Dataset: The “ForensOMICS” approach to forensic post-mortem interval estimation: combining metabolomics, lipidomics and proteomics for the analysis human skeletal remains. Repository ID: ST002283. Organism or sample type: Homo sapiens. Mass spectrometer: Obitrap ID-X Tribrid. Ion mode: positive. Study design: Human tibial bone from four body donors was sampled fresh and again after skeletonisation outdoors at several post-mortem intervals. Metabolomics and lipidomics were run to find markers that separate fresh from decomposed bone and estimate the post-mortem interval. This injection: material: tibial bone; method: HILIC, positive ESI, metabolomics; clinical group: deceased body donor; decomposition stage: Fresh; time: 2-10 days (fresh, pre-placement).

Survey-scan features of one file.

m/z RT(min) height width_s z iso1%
153.0655 3.26 1.8e5 5 - -
343.1260 3.26 1.8e5 9 1 25
219.1738 3.26 9.9e4 4 - -
154.0495 3.26 8.1e4 5 - -
310.1367 3.26 7.3e4 6 - -
113.0342 3.26 7.2e4 3 - -
331.0014 3.26 5.2e4 12 - -
398.2395 3.26 4.9e4 6 - -
211.1072 3.27 1.9e5 5 - -
140.0702 3.27 9.5e4 6 - -
112.0753 3.27 5.4e4 5 - -
449.2114 3.28 3.4e5 3 1 17
229.1541 3.28 2.9e5 4 1 16
252.0739 3.28 2.3e5 4 1 13
228.1337 3.28 1.9e5 5 - -
342.2118 3.28 1.4e5 6 - -
196.1076 3.28 1.4e5 5 - -
115.1226 3.28 1.3e5 4 - -
564.2652 3.28 1.3e5 5 1 35
178.1334 3.28 1.2e5 4 - -
272.1710 3.28 1.0e5 2 - -
252.2064 3.28 9.9e4 4 - -
556.2365 3.28 9.4e4 3 - -
355.2071 3.28 8.6e4 4 - -
414.1744 3.28 8.2e4 3 - -
520.2365 3.28 7.4e4 4 - -
338.1314 3.29 2.3e5 5 - -
259.1758 3.29 1.9e5 5 - -
414.1981 3.29 6.7e4 6 - -
309.1415 3.29 5.2e4 8 - -
613.3541 3.29 4.4e4 6 - -
132.0651 3.30 1.6e5 11 - -
316.1495 3.30 1.4e5 5 - -
308.1574 3.30 1.1e5 4 - -
498.2553 3.30 4.6e4 5 - -
519.0413 3.30 4.3e4 7 - -
436.1797 3.31 1.1e5 5 - -
388.1827 3.31 4.4e4 3 - -
306.1441 3.33 8.2e4 5 - -
357.2242 3.33 5.5e4 5 - -
328.1260 3.33 4.9e4 5 - -
198.1232 3.33 4.8e4 6 - -
321.1528 3.34 1.1e5 5 - -
270.1541 3.35 7.1e4 6 - -
282.1440 3.35 6.0e4 5 - -
240.2316 3.35 5.6e4 5 - -
248.0999 3.35 5.5e4 4 - -
162.0546 3.35 4.8e4 4 - -
298.1853 3.36 3.4e5 5 1 10
814.0726 3.36 3.4e5 6 1 19
579.9267 3.36 3.4e5 8 - -
326.3774 3.36 2.9e5 6 1 29
778.0441 3.36 2.7e5 2 1 16
857.5970 3.36 2.6e5 3 2 89
142.1223 3.36 2.3e5 5 - -
904.6908 3.36 2.2e5 8 - -
721.5053 3.36 2.0e5 2 1 40
948.7169 3.36 2.0e5 9 - -
816.6386 3.36 1.9e5 8 - -
190.0970 3.36 1.8e5 3 - -
799.5554 3.36 1.7e5 10 - -
814.5744 3.36 1.6e5 10 - -
533.7167 3.36 1.6e5 9 - -
482.4044 3.36 1.5e5 17 - -
665.9191 3.36 1.5e5 2 - -
775.4827 3.36 1.4e5 2 - -
173.4606 3.36 1.4e5 3 - -
660.9846 3.36 1.3e5 5 - -
705.0107 3.36 1.3e5 3 - -
607.0933 3.36 1.2e5 5 - -
880.1116 3.36 1.2e5 5 - -
778.5457 3.36 1.2e5 4 - -
744.5814 3.36 1.2e5 2 - -
389.2574 3.36 1.2e5 5 - -
568.3987 3.36 1.1e5 3 - -
512.4147 3.36 1.1e5 2 - -
861.6684 3.36 1.1e5 6 - -
477.3091 3.36 1.1e5 6 - -
902.1242 3.36 1.0e5 2 - -
682.9975 3.36 1.0e5 16 - -
394.3520 3.36 1.0e5 8 - -
508.4562 3.36 1.0e5 17 - -
993.7467 3.36 9.8e4 8 - -
616.9582 3.36 9.7e4 3 - -
636.7786 3.36 9.4e4 6 - -
568.4766 3.36 9.0e4 5 - -
887.6068 3.36 9.0e4 3 - -
804.4878 3.36 8.3e4 3 1 40
539.7172 3.36 8.1e4 3 - -
612.4251 3.36 7.8e4 5 - -
468.3887 3.36 7.8e4 6 - -
291.0833 3.36 7.6e4 3 - -
609.3858 3.36 7.5e4 3 - -
923.6366 3.36 7.5e4 15 - -
921.6890 3.36 7.4e4 5 - -
305.1564 3.36 7.2e4 4 - -
484.3793 3.36 6.9e4 3 - -
822.5720 3.36 6.9e4 6 - -
514.3892 3.36 6.8e4 9 - -
820.0112 3.36 6.7e4 5 - -
607.7625 3.36 6.6e4 26 - -
668.9819 3.36 6.6e4 7 - -
877.6622 3.36 6.4e4 6 - -
690.9950 3.36 6.2e4 4 - -
837.0898 3.36 6.2e4 3 - -
311.1806 3.36 6.0e4 5 - -
833.6370 3.36 6.0e4 6 - -
713.0080 3.36 5.9e4 14 - -
685.5639 3.36 5.7e4 5 - -
496.2757 3.36 5.6e4 3 - -
665.7951 3.36 5.6e4 7 - -
235.1171 3.36 5.6e4 6 - -
480.4252 3.36 5.4e4 37 - -
628.3817 3.36 5.3e4 8 - -
436.3991 3.36 5.3e4 12 - -
479.3086 3.36 5.3e4 7 - -
584.4716 3.36 5.0e4 17 - -
206.0919 3.36 4.7e4 4 - -
627.1008 3.36 4.7e4 3 - -
408.3681 3.36 4.6e4 16 - -
708.5104 3.36 4.5e4 7 - -
902.6264 3.36 4.5e4 14 - -
197.1280 3.36 4.5e4 4 - -
653.4126 3.36 4.5e4 12 - -
672.4092 3.36 4.5e4 10 - -
945.6500 3.36 4.5e4 22 2 133
583.7432 3.36 4.4e4 13 - -
888.1090 3.36 4.4e4 9 - -
420.3207 3.36 4.3e4 7 - -
666.4671 3.36 4.3e4 27 - -
156.1128 3.37 2.4e5 5 - -
651.7883 3.38 4.3e4 16 - -
419.1897 3.39 6.5e4 4 - -
455.2609 3.40 9.7e4 5 - -
611.3865 3.40 5.8e4 7 - -
965.7157 3.40 4.8e4 9 - -
309.1528 3.40 4.6e4 5 - -
735.0212 3.40 4.3e4 31 - -
397.2078 3.41 1.1e5 5 - -
209.1015 3.41 1.0e5 5 - -
185.0916 3.41 1.0e5 7 - -
254.1592 3.41 8.5e4 6 - -
355.1609 3.41 5.6e4 5 - -
128.0703 3.41 5.0e4 5 - -
149.1069 3.42 9.3e4 6 - -
268.0897 3.42 8.8e4 4 - -
102.1274 3.42 6.9e4 10 - -
384.2240 3.42 6.4e4 7 - -
406.2057 3.42 5.1e4 9 - -
250.1156 3.43 1.0e5 6 - -
115.0862 3.44 7.6e4 5 - -
228.1337 3.45 1.3e5 5 - -
137.1069 3.45 8.9e4 5 - -
231.1697 3.45 8.7e4 5 - -
469.2925 3.45 7.1e4 7 - -
458.2606 3.45 5.1e4 6 - -
328.1496 3.46 1.1e5 7 - -
144.1015 3.46 4.4e4 4 - -
418.3062 3.46 4.3e4 6 - -
272.1598 3.47 1.8e5 6 1 11
294.1418 3.47 1.5e5 6 - -
184.1075 3.47 8.8e4 5 - -
139.0862 3.47 8.2e4 5 - -
131.0811 3.47 7.5e4 6 - -
167.0810 3.47 6.6e4 5 - -
255.1333 3.47 6.4e4 5 - -
266.1110 3.47 5.7e4 6 - -
153.0630 3.48 6.6e4 4 - -
251.0803 3.49 9.4e4 3 - -
169.0579 3.49 6.1e4 4 - -
554.8315 3.49 5.9e4 5 - -
246.9767 3.49 5.2e4 5 - -
238.1908 3.49 5.0e4 6 - -
350.1319 3.49 4.7e4 9 - -
324.1158 3.50 2.8e5 4 1 16
102.0546 3.50 2.4e5 5 - -
229.0984 3.50 1.2e5 3 - -
655.8793 3.50 9.2e4 5 - -
130.0495 3.50 8.1e4 5 - -
114.0546 3.50 7.9e4 5 - -
121.0393 3.50 6.0e4 5 - -
302.1339 3.51 2.6e5 5 1 13
282.1441 3.51 1.5e5 4 - -
213.1228 3.51 1.5e5 12 - -
227.1020 3.51 1.3e5 6 - -
321.1527 3.51 1.1e5 5 - -
453.3431 3.51 8.6e4 6 - -
152.0814 3.51 8.5e4 5 - -
254.1493 3.51 7.0e4 5 - -
142.0971 3.51 6.9e4 4 - -
597.7495 3.51 5.1e4 4 - -
311.1342 3.51 4.7e4 5 - -
283.2121 3.52 9.5e4 4 - -
528.3128 3.52 8.2e4 5 - -
357.2239 3.52 4.7e4 3 - -
116.1177 3.53 1.7e5 4 - -
651.4549 3.53 6.8e4 9 - -
199.1072 3.53 6.1e4 7 - -
343.1606 3.55 5.5e4 5 - -
173.4595 3.56 1.6e5 3 - -
511.3266 3.56 1.1e5 3 - -
273.1550 3.56 9.8e4 5 - -
636.4445 3.56 9.5e4 4 3 115
179.9697 3.56 9.2e4 5 - -
644.4570 3.56 4.4e4 5 - -
256.1285 3.57 2.9e5 6 1 14
111.0913 3.57 1.2e5 6 - -
129.0542 3.57 6.8e4 4 - -
279.2311 3.57 5.0e4 47 - -
289.2366 3.57 4.4e4 6 - -
295.1370 3.58 2.7e5 6 - -
901.6235 3.58 1.3e5 3 - -
489.3138 3.58 1.2e5 3 - -
771.0495 3.58 1.1e5 3 - -
844.0832 3.58 8.7e4 6 2 70
555.8534 3.58 8.4e4 4 - -
259.0488 3.58 7.2e4 5 - -
115.7548 3.58 7.1e4 2 - -
187.0571 3.58 6.7e4 5 - -
103.9552 3.58 6.2e4 7 - -
345.2309 3.58 6.0e4 3 - -
622.3949 3.58 5.6e4 4 - -
318.2127 3.58 5.4e4 3 - -
115.7530 3.58 5.3e4 3 - -
892.5386 3.58 5.2e4 3 - -
379.2487 3.58 5.0e4 8 - -
641.5379 3.58 4.8e4 21 - -
233.0448 3.58 4.6e4 5 - -
180.9900 3.58 4.5e4 4 - -
116.4601 3.59 7.0e4 3 - -
171.0759 3.60 7.1e4 5 - -
339.1643 3.60 4.9e4 6 - -
314.1704 3.61 7.8e4 10 - -
174.1232 3.62 1.8e5 5 - -
237.0840 3.62 1.2e5 5 - -
215.1021 3.62 9.7e4 5 - -
225.0840 3.62 4.8e4 6 - -
251.0996 3.63 1.1e5 6 - -
213.1017 3.63 1.0e5 5 - -
229.1176 3.63 8.8e4 6 - -
214.0680 3.63 5.1e4 4 - -
281.1237 3.65 6.9e4 6 - -
186.0755 3.66 6.5e4 8 - -
513.8165 3.67 1.6e5 5 - -
299.1706 3.68 1.5e5 6 - -
188.1276 3.68 1.3e5 6 - -
321.1526 3.68 1.2e5 6 - -
226.0680 3.68 9.7e4 6 - -
225.1228 3.68 6.7e4 5 - -
453.3429 3.68 6.2e4 6 - -
357.2240 3.68 4.9e4 6 - -
140.0702 3.68 4.6e4 15 - -
116.0701 3.69 1.9e5 2 - -
573.8486 3.69 1.5e5 5 - -
290.1104 3.69 7.9e4 4 - -
268.1284 3.69 7.6e4 5 - -
322.1367 3.69 7.3e4 6 - -
393.2093 3.69 4.7e4 3 - -
539.7173 3.69 4.5e4 13 - -
300.1546 3.70 1.4e5 7 - -
524.3714 3.70 1.2e5 7 1 25
622.4400 3.70 8.5e4 6 - -
205.9615 3.70 5.6e4 4 - -
524.7072 3.70 5.6e4 5 - -
667.3070 3.70 4.9e4 2 - -
307.1369 3.70 4.8e4 7 - -
122.0709 3.71 2.1e5 5 - -
173.4598 3.71 1.1e5 2 - -
215.1748 3.72 9.6e4 7 - -
116.0702 3.73 3.2e5 4 - -
480.3442 3.73 1.8e5 7 1 25
149.1069 3.73 8.5e4 5 - -
217.1541 3.73 7.3e4 5 - -
285.1550 3.73 6.6e4 7 - -
637.1133 3.73 4.6e4 13 - -
139.0862 3.73 4.5e4 6 - -
226.1180 3.73 4.3e4 8 - -
252.0949 3.74 1.1e5 5 - -
141.0655 3.76 2.7e5 5 - -
259.0489 3.76 1.9e5 8 - -
592.4183 3.76 1.3e5 10 - -
244.1285 3.76 1.1e5 4 - -
286.1391 3.76 9.6e4 4 - -
308.1210 3.76 9.0e4 6 - -
254.1128 3.76 6.8e4 6 - -
157.0967 3.76 6.8e4 5 - -
269.1125 3.76 6.6e4 4 - -
128.0703 3.76 6.3e4 5 - -
115.0750 3.76 5.7e4 6 - -
887.6070 3.76 5.6e4 7 - -
848.5134 3.76 4.5e4 22 - -
572.9322 3.76 4.4e4 17 - -
564.3576 3.77 2.6e5 24 - -
772.6127 3.77 1.4e5 14 - -
599.8805 3.77 1.3e5 4 - -
114.1022 3.77 1.0e5 4 - -
843.5809 3.77 9.0e4 8 - -
521.3343 3.77 8.9e4 15 - -
389.2574 3.77 7.6e4 13 - -
240.1337 3.77 7.2e4 9 - -
924.1386 3.77 7.1e4 4 - -
169.1331 3.77 6.7e4 8 - -
921.6890 3.77 6.2e4 5 - -
611.3866 3.77 5.9e4 7 - -
865.5944 3.77 5.7e4 11 2 102
480.4252 3.77 5.5e4 8 - -
653.4127 3.77 5.3e4 17 - -
556.4406 3.77 5.2e4 27 - -
175.1201 3.77 4.8e4 4 - -
550.9195 3.77 4.5e4 20 - -
936.5668 3.77 4.4e4 5 - -
902.6274 3.77 4.4e4 9 - -
135.0913 3.78 1.1e5 5 - -
105.0696 3.79 1.3e5 5 - -
122.0961 3.79 6.8e4 5 - -
150.0770 3.80 1.1e5 5 - -
187.1259 3.82 7.9e4 41 - -
667.3071 3.82 4.3e4 5 - -
186.1232 3.84 9.9e4 5 - -
166.0971 3.85 2.3e5 5 - -
564.0701 3.85 4.4e4 11 - -
813.5711 3.86 3.2e5 16 - -
660.4833 3.86 3.0e5 20 - -
594.4439 3.86 2.6e5 16 - -
505.8903 3.86 2.5e5 7 - -
665.4180 3.86 2.3e5 6 2 67
621.3916 3.86 2.3e5 5 - -
577.7426 3.86 2.2e5 5 - -
858.0988 3.86 2.2e5 6 - -
687.4306 3.86 2.1e5 5 2 74
528.4050 3.86 1.7e5 3 - -
734.5199 3.86 1.7e5 5 - -
624.4544 3.86 1.7e5 15 - -
215.1749 3.86 1.7e5 5 - -
533.7169 3.86 1.6e5 15 3 85
731.4569 3.86 1.6e5 8 - -
493.9839 3.86 1.4e5 2 3 60
643.9063 3.86 1.4e5 6 2 45
577.3654 3.86 1.4e5 5 - -
749.0365 3.86 1.4e5 9 - -
638.9715 3.86 1.4e5 5 - -
622.1030 3.86 1.3e5 3 - -
553.7238 3.86 1.3e5 5 - -
832.6336 3.86 1.3e5 5 - -
640.5344 3.86 1.3e5 8 - -
822.0706 3.86 1.2e5 5 - -
567.0259 3.86 1.2e5 3 - -
293.2427 3.86 1.2e5 3 - -
555.3525 3.86 1.1e5 6 - -
607.4284 3.86 1.1e5 13 - -
800.5583 3.86 1.1e5 4 - -
533.3397 3.86 1.0e5 5 - -
880.1115 3.86 1.0e5 10 2 85
788.6074 3.86 1.0e5 21 1 55
993.7466 3.86 1.0e5 14 1 27
844.0822 3.86 1.0e5 3 2 54
536.4024 3.86 9.7e4 5 - -
496.4203 3.86 9.2e4 7 - -
483.8775 3.86 9.0e4 7 - -
464.2988 3.86 8.5e4 2 - -
554.3926 3.86 8.2e4 5 - -
424.3630 3.86 8.0e4 5 - -
523.6687 3.86 7.9e4 7 - -
452.3940 3.86 7.3e4 17 - -
710.4476 3.86 7.3e4 2 - -
646.9690 3.86 6.6e4 11 - -
815.0755 3.86 6.4e4 9 - -
627.1009 3.86 6.3e4 4 3 86
722.5085 3.86 6.3e4 11 - -
708.5102 3.86 6.2e4 10 - -
612.4255 3.86 6.2e4 8 3 103
123.0913 3.86 6.0e4 11 - -
760.4619 3.86 6.0e4 10 - -
508.9934 3.86 5.9e4 8 - -
716.4355 3.86 5.9e4 6 - -
583.7427 3.86 5.8e4 9 - -
464.4302 3.86 5.7e4 22 - -
614.4825 3.86 5.6e4 13 - -
161.1280 3.86 5.6e4 3 - -
945.6496 3.86 5.5e4 6 - -
584.4721 3.86 5.2e4 11 - -
705.5124 3.86 5.1e4 6 - -
274.2734 3.86 5.1e4 13 - -
423.7766 3.86 4.7e4 3 - -
525.0422 3.86 4.5e4 4 - -
863.5343 3.86 4.4e4 11 1 61
511.3030 3.86 4.3e4 4 - -
110.0597 3.88 6.3e4 6 - -
113.1070 3.89 2.5e5 6 - -
142.0971 3.89 2.4e5 6 - -
506.2599 3.89 1.1e5 7 1 28
244.1286 3.90 8.5e4 7 - -
270.1442 3.91 5.9e4 8 - -
287.1707 3.91 4.4e4 10 - -
477.2428 3.93 4.5e4 6 - -
146.1171 3.94 3.1e5 5 - -
172.1076 3.94 2.7e5 4 - -
251.0996 3.94 2.3e5 6 - -
370.2084 3.94 1.9e5 10 - -
183.0759 3.94 1.8e5 5 - -
